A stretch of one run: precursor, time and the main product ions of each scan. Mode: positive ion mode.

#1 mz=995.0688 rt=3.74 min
{"ms2": [[236.1053, 6], [361.9362, 7], [413.2685, 5], [462.9112, 5], [493.9446, 6], [502.7613, 5], [533.5188, 6], [626.0289, 8], [683.8587, 5], [765.9938, 6], [776.8335, 5], [807.9953, 4], [846.5949, 5], [859.0214, 5], [910.3243, 5], [922.0062, 100], [922.1213, 7], [923.0073, 42]]}

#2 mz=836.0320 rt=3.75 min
{"ms2": [[259.1245, 5], [269.8920, 9], [296.9756, 6], [301.1338, 6], [366.9630, 9], [416.0266, 9], [440.1364, 11], [585.8152, 6], [606.2285, 6], [660.5584, 6], [679.9415, 7], [681.0181, 8], [706.1721, 6], [720.3112, 5], [808.0002, 100], [809.0027, 12], [810.0591, 6], [836.0316, 60]]}

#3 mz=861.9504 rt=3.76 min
{"ms2": [[338.2223, 10], [359.0051, 7], [478.8967, 8], [486.7330, 7], [530.8270, 7], [575.0303, 7], [575.9272, 10], [599.1166, 6], [613.9826, 10], [633.3141, 6], [638.8269, 10], [642.8249, 9], [706.9266, 6], [708.8745, 7], [725.8117, 9], [755.4280, 8], [823.7581, 10], [861.9537, 100]]}

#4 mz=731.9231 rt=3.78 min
{"ms2": [[315.1141, 16], [317.1352, 11], [340.8586, 12], [344.8776, 13], [348.0072, 13], [353.8826, 14], [388.9683, 21], [407.8901, 20], [493.4700, 14], [496.7811, 11], [516.9160, 14], [559.0635, 18], [580.6539, 11], [593.2573, 11], [598.9567, 14], [623.2408, 12], [729.9188, 100], [731.9154, 52]]}

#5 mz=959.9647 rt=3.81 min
{"ms2": [[402.7751, 5], [412.8586, 4], [428.8708, 6], [563.9588, 5], [570.9086, 4], [594.7898, 4], [628.4163, 5], [629.1548, 4], [633.7891, 4], [649.9890, 4], [658.3246, 4], [680.2092, 4], [779.1218, 4], [780.4497, 5], [842.8582, 4], [900.7081, 5], [956.9523, 5], [957.9959, 100]]}

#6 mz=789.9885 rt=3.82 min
{"ms2": [[288.9536, 7], [298.1382, 11], [395.0421, 10], [438.9290, 8], [467.9195, 8], [475.0442, 7], [522.9016, 12], [552.0037, 7], [560.0734, 7], [606.7715, 10], [621.9767, 8], [648.1020, 12], [747.8740, 11], [747.9354, 100], [748.0425, 8], [748.9420, 8], [749.9348, 50], [786.4240, 11]]}

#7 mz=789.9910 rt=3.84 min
{"ms2": [[277.1453, 11], [347.0854, 9], [353.1266, 12], [388.8928, 12], [401.9994, 9], [420.9286, 12], [434.7534, 9], [476.3962, 11], [485.7209, 9], [637.2021, 11], [658.2795, 9], [675.7582, 11], [696.8911, 12], [747.9436, 100], [748.9446, 21], [749.9262, 69], [750.9415, 13], [786.3608, 10]]}

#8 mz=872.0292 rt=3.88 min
{"ms2": [[172.0368, 22], [203.0974, 15], [280.9056, 16], [430.9632, 12], [467.1137, 16], [478.9504, 13], [485.1269, 12], [487.8863, 12], [534.5116, 19], [535.9653, 16], [538.9811, 14], [604.8700, 18], [618.7510, 13], [691.3864, 17], [739.9492, 19], [810.3623, 14], [829.9713, 100], [845.0224, 16]]}

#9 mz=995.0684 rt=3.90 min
{"ms2": [[253.0549, 7], [262.1185, 5], [306.9435, 5], [315.1414, 8], [348.7505, 5], [467.2292, 7], [533.5195, 7], [565.2731, 5], [573.2490, 5], [587.7703, 6], [660.5560, 6], [669.7100, 6], [743.9948, 5], [786.9375, 6], [805.9467, 6], [853.7474, 6], [922.0143, 100], [923.0125, 29]]}

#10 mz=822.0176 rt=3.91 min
{"ms2": [[209.9901, 16], [276.0068, 12], [289.9822, 12], [306.0746, 9], [337.1053, 8], [416.8693, 8], [441.4211, 15], [450.8956, 11], [451.7003, 13], [461.9536, 9], [503.8141, 10], [552.9377, 12], [602.0416, 10], [640.9728, 11], [667.3945, 10], [709.8758, 10], [783.9216, 10], [822.0215, 100]]}

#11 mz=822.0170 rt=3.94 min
{"ms2": [[200.1675, 8], [241.8006, 9], [348.9389, 10], [393.1695, 13], [397.2729, 7], [411.1596, 8], [513.2142, 9], [524.3113, 11], [577.9861, 9], [611.4533, 11], [668.2109, 13], [688.1138, 10], [693.9486, 22], [713.9490, 8], [718.7674, 8], [726.8359, 8], [783.9280, 20], [822.0172, 100]]}

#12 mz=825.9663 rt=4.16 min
{"ms2": [[221.0780, 2], [298.1649, 2], [343.0548, 3], [353.9765, 3], [429.9135, 2], [452.1571, 2], [532.9561, 2], [558.9741, 3], [577.9846, 2], [693.9681, 3], [727.7780, 3], [776.2099, 2], [783.9137, 3], [786.9323, 3], [817.5652, 2], [822.0124, 8], [823.0334, 5], [825.9677, 100]]}

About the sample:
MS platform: maXis
Run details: method: C18 reversed phase, ESI, maXis Q-TOF; run type: blank
Dataset: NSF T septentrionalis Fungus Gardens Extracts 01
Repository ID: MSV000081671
